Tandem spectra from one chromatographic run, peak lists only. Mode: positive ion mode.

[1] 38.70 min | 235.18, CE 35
Product m/z	I(rel)
86.11	100

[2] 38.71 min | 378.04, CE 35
Product m/z	I(rel)
309.97	100

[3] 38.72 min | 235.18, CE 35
Product m/z	I(rel)
86.09	100

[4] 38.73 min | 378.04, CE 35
Product m/z	I(rel)
309.94	100

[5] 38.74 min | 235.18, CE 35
Product m/z	I(rel)
86.11	100

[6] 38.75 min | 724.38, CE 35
Product m/z	I(rel)
229.21	15
283.21	28
301.21	34
383.26	30
437.29	22
455.31	71
475.33	24
508.65	15
509.33	100
527.34	78
595.36	31
599.44	14
653.29	29
671.32	33

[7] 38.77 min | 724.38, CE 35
Product m/z	I(rel)
227.10	13
229.26	13
283.17	20
301.08	32
383.24	11
437.37	9
455.28	47
475.35	10
491.35	8
509.23	100
527.24	64
595.26	20
653.31	21
671.01	28

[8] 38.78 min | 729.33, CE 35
Product m/z	I(rel)
301.18	14
373.18	19
385.29	22
499.30	15
527.33	54
557.30	16
585.34	15
596.30	33
611.32	100
627.37	22
667.39	18
669.35	16
695.34	31
711.23	17

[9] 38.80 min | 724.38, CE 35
Product m/z	I(rel)
227.06	9
283.19	32
301.24	27
383.35	14
437.32	14
455.23	83
475.40	12
509.25	100
527.37	59
595.32	18
653.38	11
671.09	36
689.16	19
706.35	12

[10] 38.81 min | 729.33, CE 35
Product m/z	I(rel)
301.13	14
373.18	16
385.23	23
473.23	14
485.24	16
527.25	53
557.21	14
596.25	38
611.32	100
627.33	18
667.33	20
669.40	17
695.33	29
711.29	20

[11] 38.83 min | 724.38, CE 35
Product m/z	I(rel)
229.18	22
283.28	27
301.24	29
383.41	32
437.34	17
455.33	86
509.23	100
527.21	65
595.33	59
599.35	16
653.19	16
670.82	23
671.48	23
705.65	17

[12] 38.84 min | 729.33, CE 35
Product m/z	I(rel)
301.16	15
373.11	15
385.20	23
485.37	17
499.24	18
527.31	52
557.36	18
596.29	34
611.33	100
627.40	23
667.42	19
669.35	21
695.42	32
711.26	21

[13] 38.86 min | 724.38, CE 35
Product m/z	I(rel)
229.17	23
291.75	29
413.14	23
455.34	43
509.21	100
510.29	20
527.28	35
572.32	20
595.31	89
668.30	33
671.20	44
691.68	17
705.50	43
706.30	48

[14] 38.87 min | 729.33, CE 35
Product m/z	I(rel)
301.18	16
373.21	15
385.24	23
485.32	20
499.24	15
527.38	46
557.25	21
596.41	27
611.30	100
627.31	17
657.37	18
667.35	18
695.33	29
711.32	18

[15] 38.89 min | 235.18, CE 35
Product m/z	I(rel)
86.17	100

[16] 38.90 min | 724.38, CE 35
Product m/z	I(rel)
229.11	14
283.26	13
301.22	11
413.38	15
455.18	34
509.21	100
527.15	41
595.20	41
610.76	12
671.14	13
688.52	9
705.48	11
706.26	26
707.31	15

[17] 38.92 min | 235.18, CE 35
Product m/z	I(rel)
86.09	100

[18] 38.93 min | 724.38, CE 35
Product m/z	I(rel)
292.30	14
293.25	12
413.29	19
509.21	15
525.40	12
551.41	13
552.42	15
562.54	15
595.26	94
638.24	19
639.45	26
679.98	14
688.81	12
706.24	100

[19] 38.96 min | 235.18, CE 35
Product m/z	I(rel)
86.08	100

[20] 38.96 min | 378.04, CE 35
Product m/z	I(rel)
309.97	100

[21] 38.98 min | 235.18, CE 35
Product m/z	I(rel)
86.09	100

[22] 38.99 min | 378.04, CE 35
Product m/z	I(rel)
309.94	100

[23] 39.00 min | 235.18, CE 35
Product m/z	I(rel)
86.15	100

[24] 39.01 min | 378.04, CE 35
Product m/z	I(rel)
310.00	100

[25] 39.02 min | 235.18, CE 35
Product m/z	I(rel)
86.08	100

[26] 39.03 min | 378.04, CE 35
Product m/z	I(rel)
309.96	100

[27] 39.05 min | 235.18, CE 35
Product m/z	I(rel)
86.07	100

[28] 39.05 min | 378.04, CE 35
Product m/z	I(rel)
309.94	100

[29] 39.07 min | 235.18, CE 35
Product m/z	I(rel)
86.11	100

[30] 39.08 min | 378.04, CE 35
Product m/z	I(rel)
309.97	100

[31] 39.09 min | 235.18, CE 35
Product m/z	I(rel)
86.11	100

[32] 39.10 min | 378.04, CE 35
Product m/z	I(rel)
309.97	100

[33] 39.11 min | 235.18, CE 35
Product m/z	I(rel)
86.08	100

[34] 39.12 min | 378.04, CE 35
Product m/z	I(rel)
309.98	100

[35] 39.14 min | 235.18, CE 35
Product m/z	I(rel)
86.10	100

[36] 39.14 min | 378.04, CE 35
Product m/z	I(rel)
309.97	100

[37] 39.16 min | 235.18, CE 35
Product m/z	I(rel)
86.10	100

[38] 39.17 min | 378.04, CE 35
Product m/z	I(rel)
309.98	100

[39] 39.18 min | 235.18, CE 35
Product m/z	I(rel)
86.09	100

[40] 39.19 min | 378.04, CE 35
Product m/z	I(rel)
309.99	100

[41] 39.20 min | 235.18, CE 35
Product m/z	I(rel)
86.09	100

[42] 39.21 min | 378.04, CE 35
Product m/z	I(rel)
309.97	100

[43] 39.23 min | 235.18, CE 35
Product m/z	I(rel)
86.09	100

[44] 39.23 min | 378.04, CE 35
Product m/z	I(rel)
309.97	100

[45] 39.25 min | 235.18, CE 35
Product m/z	I(rel)
86.11	100

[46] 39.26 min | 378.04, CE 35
Product m/z	I(rel)
309.96	100

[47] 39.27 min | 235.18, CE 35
Product m/z	I(rel)
86.10	100

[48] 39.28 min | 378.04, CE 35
Product m/z	I(rel)
309.99	100

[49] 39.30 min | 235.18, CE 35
Product m/z	I(rel)
86.09	100

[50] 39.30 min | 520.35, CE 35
Product m/z	I(rel)
271.18	6
327.21	13
395.21	12
396.33	39
450.45	34
451.23	50
452.25	100
464.36	12

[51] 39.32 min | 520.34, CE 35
Product m/z	I(rel)
271.09	7
327.22	13
395.18	14
396.31	38
450.43	34
451.26	52
452.24	100
464.37	12

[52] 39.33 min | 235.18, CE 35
Product m/z	I(rel)
86.07	100

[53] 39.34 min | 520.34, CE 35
Product m/z	I(rel)
271.28	5
327.16	15
339.14	4
395.24	12
396.27	43
450.43	35
451.24	51
452.31	100
464.35	13

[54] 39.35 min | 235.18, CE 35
Product m/z	I(rel)
86.09	100

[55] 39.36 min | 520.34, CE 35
Product m/z	I(rel)
271.17	6
327.27	13
395.27	13
396.31	38
450.44	37
451.25	53
452.31	100
464.37	12

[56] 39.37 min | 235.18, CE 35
Product m/z	I(rel)
86.11	100

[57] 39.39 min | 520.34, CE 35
Product m/z	I(rel)
271.22	7
327.24	16
395.30	13
396.31	45
450.43	34
451.24	62
452.26	100
464.36	11

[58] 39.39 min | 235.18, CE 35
Product m/z	I(rel)
86.10	100

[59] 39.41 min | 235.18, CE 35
Product m/z	I(rel)
86.10	100

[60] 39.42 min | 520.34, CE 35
Product m/z	I(rel)
271.19	6
327.18	13
395.21	11
396.32	47
450.44	39
451.23	54
452.23	100
464.38	14

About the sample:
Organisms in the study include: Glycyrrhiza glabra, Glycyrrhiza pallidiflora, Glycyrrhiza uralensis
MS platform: LTQ-FT (Thermo Fisher Scientific)
Sample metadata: isolate: KDRI2022_SE34_GU0001; organism: Glycyrrhiza uralensis; tissue: leaf
Title: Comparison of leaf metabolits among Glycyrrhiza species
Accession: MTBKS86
